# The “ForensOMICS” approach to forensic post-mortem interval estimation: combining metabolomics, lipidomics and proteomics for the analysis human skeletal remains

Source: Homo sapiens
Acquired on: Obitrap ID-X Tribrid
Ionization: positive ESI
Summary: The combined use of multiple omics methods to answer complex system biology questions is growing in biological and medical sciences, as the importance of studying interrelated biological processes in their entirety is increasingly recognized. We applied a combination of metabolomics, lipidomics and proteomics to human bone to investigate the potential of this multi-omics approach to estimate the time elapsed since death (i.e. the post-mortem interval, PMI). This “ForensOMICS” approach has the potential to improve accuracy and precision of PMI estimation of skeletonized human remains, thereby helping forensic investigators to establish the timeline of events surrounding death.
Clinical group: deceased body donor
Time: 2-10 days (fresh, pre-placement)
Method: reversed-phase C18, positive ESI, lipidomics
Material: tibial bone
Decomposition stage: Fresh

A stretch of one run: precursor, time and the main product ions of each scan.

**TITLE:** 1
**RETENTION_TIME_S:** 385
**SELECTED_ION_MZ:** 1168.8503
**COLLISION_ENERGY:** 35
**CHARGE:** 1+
158.806:553
393.103:507
402.833:566
725.552:1000
748.470:750
828.374:612

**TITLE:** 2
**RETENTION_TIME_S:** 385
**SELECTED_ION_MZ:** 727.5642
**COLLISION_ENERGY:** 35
86.018:11
86.097:126
87.100:41
89.060:21
133.087:17
146.983:177
147.986:17
148.987:15
164.947:10
212.047:11
227.780:10
232.893:11
250.967:10
281.270:14
293.725:12
316.118:11
354.182:12
475.786:12
504.509:24
542.497:84
543.499:176
544.503:583
591.249:13
667.493:156
668.497:974
727.571:1000

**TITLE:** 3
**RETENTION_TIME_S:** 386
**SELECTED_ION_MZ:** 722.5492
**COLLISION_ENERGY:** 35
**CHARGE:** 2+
173.462:522
184.073:354
185.077:86
186.078:39
264.269:106
265.272:45
280.263:193
281.267:75
346.015:42
418.204:47
463.300:72
463.800:86
502.499:249
503.502:280
504.505:113
520.510:175
521.512:191
522.516:68
542.491:51
653.439:53
682.452:60
683.451:125
684.454:84
693.513:38
694.014:277
694.516:99
695.011:64
722.546:88
724.052:1000
724.550:127
725.557:74
807.440:50
865.512:107
866.514:233
867.519:186
868.519:51

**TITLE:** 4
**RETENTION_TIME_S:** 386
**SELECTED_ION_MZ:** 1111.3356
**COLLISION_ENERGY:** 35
115.938:28
128.884:35
146.982:131
215.237:44
360.907:59
469.257:50
541.581:62
542.492:1000
543.496:308
646.017:64
666.485:704
667.488:283
725.558:915
726.561:414

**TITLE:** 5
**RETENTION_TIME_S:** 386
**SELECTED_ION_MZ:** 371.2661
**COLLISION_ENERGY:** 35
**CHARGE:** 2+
86.096:85
101.060:36
104.107:46
111.044:37
129.055:56
129.525:42
138.530:96
147.065:52
154.942:39
159.067:26
162.947:28
172.953:41
173.455:126
173.464:212
180.957:205
184.073:73
198.968:486
216.979:81
227.128:28
228.131:44
239.142:62
240.031:90
243.637:114
252.150:29
252.641:32
258.042:69
264.269:330
268.264:59
362.260:688
362.762:136
371.266:1000
380.271:46
382.769:27
418.205:81
484.489:46
540.447:60

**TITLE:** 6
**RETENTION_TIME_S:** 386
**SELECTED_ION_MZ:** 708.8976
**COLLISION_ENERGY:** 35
82.935:94
86.097:216
89.060:345
100.910:92
108.852:92
131.888:105
133.087:221
184.075:1000
185.078:477
186.080:964
187.083:356
188.083:113
211.254:99
227.203:582
298.090:102
323.091:109
330.687:106
368.279:118
383.144:180
439.207:482
478.870:123
495.271:722
551.335:425
571.516:107
607.397:421
637.634:117
663.460:687

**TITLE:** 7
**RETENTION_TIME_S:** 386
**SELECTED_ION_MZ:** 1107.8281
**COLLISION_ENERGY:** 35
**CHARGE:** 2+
173.462:473
173.941:30
210.569:34
233.597:30
345.494:37
382.182:34
418.198:34
444.219:70
502.501:42
507.434:36
507.480:38
542.492:753
543.494:149
544.497:41
652.437:58
664.436:41
666.485:505
667.488:139
670.449:46
682.451:130
725.558:1000
726.562:220
739.755:41
787.532:109
865.518:77
966.078:38
1373.016:118
1385.016:400
1386.021:134
1409.797:41
1444.091:216
1445.090:86
1474.154:45
1490.089:182
1491.091:74
1932.747:49

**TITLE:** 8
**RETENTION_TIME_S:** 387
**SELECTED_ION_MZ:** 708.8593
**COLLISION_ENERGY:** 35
89.060:233
119.901:84
133.087:127
169.949:96
184.075:1000
185.078:429
186.079:700
187.082:260
188.083:121
227.202:301
233.192:123
312.319:79
327.080:199
383.146:364
439.208:394
462.237:97
478.334:107
495.271:792
551.333:505
607.398:379
663.460:696

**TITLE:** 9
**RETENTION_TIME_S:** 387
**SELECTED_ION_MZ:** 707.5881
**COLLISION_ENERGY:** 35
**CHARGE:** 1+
86.097:135
87.100:50
104.108:22
125.001:78
126.004:15
127.005:39
184.075:1000
185.078:496
186.079:583
187.083:146
188.084:16
612.219:10
707.595:59

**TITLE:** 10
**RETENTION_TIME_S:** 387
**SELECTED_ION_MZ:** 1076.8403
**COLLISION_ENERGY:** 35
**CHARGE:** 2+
173.458:160
173.467:23
198.088:12
264.270:11
280.263:16
502.500:28
520.510:16
542.492:680
542.541:15
543.495:120
666.485:639
667.488:78
725.558:1000
726.562:193
1076.833:16
1137.493:11
1352.865:11
1428.126:198
1429.127:107

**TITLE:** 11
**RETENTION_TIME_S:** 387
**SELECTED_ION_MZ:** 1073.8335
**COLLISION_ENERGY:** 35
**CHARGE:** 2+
173.458:232
184.074:78
198.089:38
264.269:54
280.264:126
346.015:19
362.260:24
364.025:29
418.205:24
444.222:30
462.799:63
463.298:21
502.500:265
503.502:32
520.510:167
521.514:29
638.323:20
638.427:29
652.439:84
656.432:23
670.452:21
682.450:93
693.012:44
693.514:31
722.549:477
723.051:263
806.441:47
814.081:93
865.513:294
866.521:40
925.368:21
1073.832:1000
1358.994:26
1385.026:22
1430.083:44
1599.200:21

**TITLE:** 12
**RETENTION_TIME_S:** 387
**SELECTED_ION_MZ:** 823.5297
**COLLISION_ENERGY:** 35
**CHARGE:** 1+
89.060:15
146.982:97
184.073:149
192.110:20
326.927:19
373.331:22
442.794:23
502.500:35
542.491:597
666.485:387
725.558:1000
744.652:21

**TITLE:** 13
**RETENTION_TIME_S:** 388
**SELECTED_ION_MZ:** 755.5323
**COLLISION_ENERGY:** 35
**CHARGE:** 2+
133.086:173
146.982:70
173.455:141
173.465:163
177.112:80
180.958:56
198.968:102
199.125:31
216.979:41
221.139:51
264.268:30
313.309:34
444.220:404
445.223:39
473.790:81
502.500:74
503.295:50
542.492:466
543.495:41
652.440:113
666.485:424
667.487:98
682.450:124
704.003:121
722.547:42
725.558:631
726.564:65
728.458:34
733.541:82
734.046:31
783.087:31
787.529:1000
788.531:146
795.879:29
940.781:28
1362.977:29

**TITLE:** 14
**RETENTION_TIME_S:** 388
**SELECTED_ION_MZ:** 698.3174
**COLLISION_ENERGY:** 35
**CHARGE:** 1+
153.010:816
329.406:906
384.459:944
388.439:890
588.237:1000

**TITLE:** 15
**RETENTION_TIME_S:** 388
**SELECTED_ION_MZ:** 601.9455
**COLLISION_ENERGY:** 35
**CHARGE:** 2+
112.667:34
114.370:38
133.086:282
133.212:38
134.090:65
153.258:48
153.316:41
158.647:59
160.314:43
173.458:1000
173.468:128
177.112:109
210.566:46
221.138:64
222.643:55
349.353:54
417.259:69
426.001:58
453.187:61
465.707:60
544.609:55
585.451:71
615.665:61
644.449:56
817.966:55
870.924:71
934.106:61
938.001:57
1174.437:72

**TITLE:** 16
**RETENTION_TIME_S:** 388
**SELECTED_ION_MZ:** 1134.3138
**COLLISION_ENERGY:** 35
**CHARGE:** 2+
173.461:1000
184.073:73
190.883:52
198.361:42
200.131:40
218.024:48
225.794:40
286.948:44
310.340:44
322.521:43
466.296:50
487.411:51
508.275:47
511.514:49
542.492:271
543.495:113
666.485:247
667.485:101
719.884:53
725.557:355
726.560:178
807.513:55
839.493:124
1330.272:52
1542.046:122
1543.052:142

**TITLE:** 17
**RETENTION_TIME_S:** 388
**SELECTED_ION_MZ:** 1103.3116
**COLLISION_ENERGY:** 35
106.076:175
114.007:234
124.022:202
126.087:206
151.127:236
237.096:271
288.353:326
405.489:363
519.714:344
542.492:466
634.293:290
666.487:1000
725.560:627
726.562:470

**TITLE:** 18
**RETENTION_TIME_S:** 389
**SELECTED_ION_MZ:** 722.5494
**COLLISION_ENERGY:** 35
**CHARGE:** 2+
135.117:23
173.462:286
184.074:709
185.077:120
198.968:33
264.269:143
265.272:38
280.264:201
281.267:35
282.279:23
304.950:28
346.014:79
362.762:25
371.266:32
418.203:54
462.799:79
463.299:58
502.500:479
503.503:173
520.510:254
521.513:129
596.124:25
638.428:33
652.440:123
653.442:63
656.433:48
682.450:237
683.452:89
693.013:184
693.514:329
694.016:55
722.550:1000
806.440:74
807.445:32
865.514:354
866.518:165

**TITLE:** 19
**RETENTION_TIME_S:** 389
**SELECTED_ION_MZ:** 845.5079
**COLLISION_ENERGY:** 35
89.060:25
104.023:26
106.066:25
113.841:29
113.885:26
122.088:33
137.967:38
139.905:28
146.982:110
184.074:46
186.884:35
213.780:41
229.004:36
238.917:60
267.135:40
418.148:40
444.222:41
471.409:47
542.491:529
550.851:47
609.499:45
666.485:363
725.558:1000
799.476:57

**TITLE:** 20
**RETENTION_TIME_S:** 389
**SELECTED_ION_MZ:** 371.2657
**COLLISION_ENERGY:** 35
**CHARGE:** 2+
86.096:67
89.060:44
101.060:46
104.107:32
111.044:51
121.065:29
129.055:101
129.524:50
138.530:32
147.065:109
154.389:33
162.947:42
173.449:41
173.456:179
173.465:218
173.471:32
180.957:94
184.073:43
185.210:30
198.968:301
205.188:33
216.979:62
227.129:61
240.032:91
249.320:37
258.041:43
264.269:218
268.264:77
308.493:43
362.260:632
362.763:99
371.266:1000
390.635:37
418.205:89
504.962:44
526.776:46

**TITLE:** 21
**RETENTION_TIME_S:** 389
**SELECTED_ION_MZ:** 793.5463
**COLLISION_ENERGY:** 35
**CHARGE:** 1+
86.096:42
89.060:39
130.928:14
133.086:47
134.089:12
137.833:12
146.982:85
156.965:15
215.005:12
280.264:20
380.300:15
502.502:31
542.491:559
666.485:422
725.558:1000
776.571:18

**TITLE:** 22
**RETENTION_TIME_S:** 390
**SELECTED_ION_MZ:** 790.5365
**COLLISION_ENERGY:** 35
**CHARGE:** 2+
133.086:868
147.340:103
147.348:74
147.360:196
147.369:67
147.379:60
173.462:462
177.113:421
184.074:87
219.124:59
221.138:138
227.201:102
265.166:118
271.264:95
283.175:70
290.009:199
315.291:111
327.203:61
353.219:92
444.220:122
458.142:59
464.793:62
542.494:437
569.240:62
591.362:621
666.488:383
667.490:73
706.416:72
725.561:402
740.931:77
773.567:1000
787.530:150
809.514:382
810.514:87
855.517:75
1515.035:90

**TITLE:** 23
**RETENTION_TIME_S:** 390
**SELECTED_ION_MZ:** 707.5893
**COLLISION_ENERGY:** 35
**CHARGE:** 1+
86.097:117
87.100:40
111.964:36
120.032:31
125.001:77
128.024:35
135.977:35
184.075:1000
185.078:390
186.079:576
187.083:144
279.849:41
468.515:32
474.741:35
605.774:36
634.809:42
707.595:56

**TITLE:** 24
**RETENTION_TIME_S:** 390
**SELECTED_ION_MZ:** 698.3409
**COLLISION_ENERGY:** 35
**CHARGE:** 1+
83.009:562
85.102:532
87.119:547
89.060:1000
111.936:570
133.087:822
311.297:933
346.058:551
535.443:542

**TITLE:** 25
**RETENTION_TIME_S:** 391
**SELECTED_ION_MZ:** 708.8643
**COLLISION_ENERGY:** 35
87.044:42
89.060:84
91.873:25
133.087:41
184.075:51
227.203:185
277.218:29
327.081:177
353.777:26
381.341:24
383.099:32
383.145:339
439.208:544
494.671:26
495.271:1000
496.274:68
514.746:28
551.334:503
607.397:581
663.460:852
664.461:32

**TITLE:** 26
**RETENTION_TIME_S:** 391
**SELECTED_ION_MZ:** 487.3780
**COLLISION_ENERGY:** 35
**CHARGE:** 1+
94.039:529
99.110:470
150.107:491
158.199:541
179.070:1000
206.994:496
220.910:478

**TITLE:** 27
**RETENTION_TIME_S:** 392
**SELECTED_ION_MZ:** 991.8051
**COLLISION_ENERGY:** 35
104.107:1000
104.864:423
113.007:420
118.106:444
139.968:515
236.823:614
394.390:737
438.127:694
451.816:659
505.359:849
542.493:908
563.495:653
608.240:689

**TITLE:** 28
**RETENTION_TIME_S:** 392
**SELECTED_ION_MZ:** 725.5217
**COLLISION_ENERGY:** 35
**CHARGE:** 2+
133.086:408
146.982:105
153.969:29
173.458:428
173.467:104
173.899:32
175.097:35
177.112:248
197.523:36
199.125:41
221.139:114
242.706:39
264.269:37
296.185:43
309.029:36
309.190:41
341.344:50
351.463:37
353.218:56
385.369:54
542.492:944
543.495:127
666.485:1000
667.488:165
717.511:65
742.400:38
899.538:44
960.593:65
1445.030:42

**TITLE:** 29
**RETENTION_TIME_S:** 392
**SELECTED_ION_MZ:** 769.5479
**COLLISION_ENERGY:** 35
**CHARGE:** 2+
131.071:103
133.086:1000
145.293:73
147.343:109
147.352:161
147.362:199
147.372:123
147.381:78
155.156:65
161.117:90
173.457:365
173.466:172
175.096:82
177.112:544
178.019:66
194.682:77
199.126:185
207.283:87
208.272:87
219.122:80
219.745:70
221.138:210
223.472:79
228.097:79
246.151:86
280.903:79
307.148:73
341.343:156
353.218:110
355.793:78
385.369:100
497.959:91
523.447:91
761.533:177
769.547:220
953.482:92

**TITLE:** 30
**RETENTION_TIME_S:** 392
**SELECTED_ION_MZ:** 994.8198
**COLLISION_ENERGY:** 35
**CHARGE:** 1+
108.951:421
119.921:400
130.082:474
133.086:1000
147.918:490
173.963:514
233.102:564
280.308:839
360.806:649
486.240:617
659.871:729
741.292:697

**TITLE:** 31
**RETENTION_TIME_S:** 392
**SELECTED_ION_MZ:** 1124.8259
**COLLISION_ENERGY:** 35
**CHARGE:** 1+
107.889:157
133.057:245
133.086:1000
162.986:224
619.639:339
1017.794:286

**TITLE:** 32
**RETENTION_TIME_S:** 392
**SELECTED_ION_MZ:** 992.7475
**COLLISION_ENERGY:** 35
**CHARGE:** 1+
98.860:221
113.033:282
133.086:1000
142.104:359
181.069:373
183.954:349
345.271:452
447.913:503

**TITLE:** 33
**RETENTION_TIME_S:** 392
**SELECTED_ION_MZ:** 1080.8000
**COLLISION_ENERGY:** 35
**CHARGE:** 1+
105.918:291
109.967:261
111.842:328
133.086:1000
163.879:379
166.982:434
177.113:512
181.014:388
220.855:406
234.116:455
246.753:418
269.954:445
439.283:516
606.618:469
731.888:583
836.310:522
932.846:499
1064.770:624

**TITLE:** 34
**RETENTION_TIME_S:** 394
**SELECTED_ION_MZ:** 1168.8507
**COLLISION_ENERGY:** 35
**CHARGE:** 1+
111.905:499
119.900:752
131.112:548
133.086:780
158.805:724
167.899:657
180.913:771
244.053:1000
420.845:802
438.339:782
478.780:847
534.209:807
614.733:763
716.463:841
952.015:950

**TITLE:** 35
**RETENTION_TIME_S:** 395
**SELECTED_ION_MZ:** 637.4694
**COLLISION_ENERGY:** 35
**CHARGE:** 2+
123.778:152
126.568:143
133.086:235
139.769:149
158.494:148
172.444:167
173.455:418
173.464:1000
177.113:241
180.509:157
197.889:188
216.325:200
246.584:189
271.055:206
292.371:195
303.037:176
305.746:193
327.765:229
369.076:199
407.837:250
478.077:203
639.499:534
882.034:237

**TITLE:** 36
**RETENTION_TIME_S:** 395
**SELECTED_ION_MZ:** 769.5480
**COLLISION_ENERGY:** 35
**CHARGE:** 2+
133.086:1000
134.089:82
146.802:58
173.460:605
175.096:59
177.112:594
192.870:58
199.126:118
210.041:67
221.138:207
221.640:73
229.652:71
243.231:61
294.909:67
309.192:106
341.344:118
352.938:68
353.218:136
385.369:116
402.333:62
443.222:63
443.262:72
473.412:68
560.932:76
582.594:60
761.035:113
761.535:83
762.825:73
769.548:266
782.313:73
894.585:76
1048.647:90
1092.671:89
1213.887:85
1256.909:111
1257.902:108

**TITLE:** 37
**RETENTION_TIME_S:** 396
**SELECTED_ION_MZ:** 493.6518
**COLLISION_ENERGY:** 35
87.044:380
89.060:1000
128.996:383
183.804:447
265.273:401
330.138:384
366.660:364
376.879:375
491.854:495

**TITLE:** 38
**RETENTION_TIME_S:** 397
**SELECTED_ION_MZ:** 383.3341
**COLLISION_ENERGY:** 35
96.057:99
121.650:111
136.264:95
173.455:398
173.464:1000
217.712:105
249.227:115
383.332:340

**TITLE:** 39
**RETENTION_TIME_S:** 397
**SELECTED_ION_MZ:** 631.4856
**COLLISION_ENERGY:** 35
89.060:367
133.086:277
177.112:129
255.739:131
293.272:145
362.186:146
461.821:139
631.491:1000

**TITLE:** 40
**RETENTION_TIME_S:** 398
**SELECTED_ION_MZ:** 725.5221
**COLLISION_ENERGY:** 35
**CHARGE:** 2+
127.631:85
130.438:85
131.070:93
132.343:80
133.086:1000
134.090:195
139.772:92
152.866:115
155.099:142
161.117:116
173.455:573
173.465:814
177.112:481
221.138:153
264.270:150
265.272:217
342.524:130
348.927:162
366.621:128
385.368:140
397.242:138
482.906:128
543.494:579
604.838:152
667.486:276
925.688:126
962.605:136
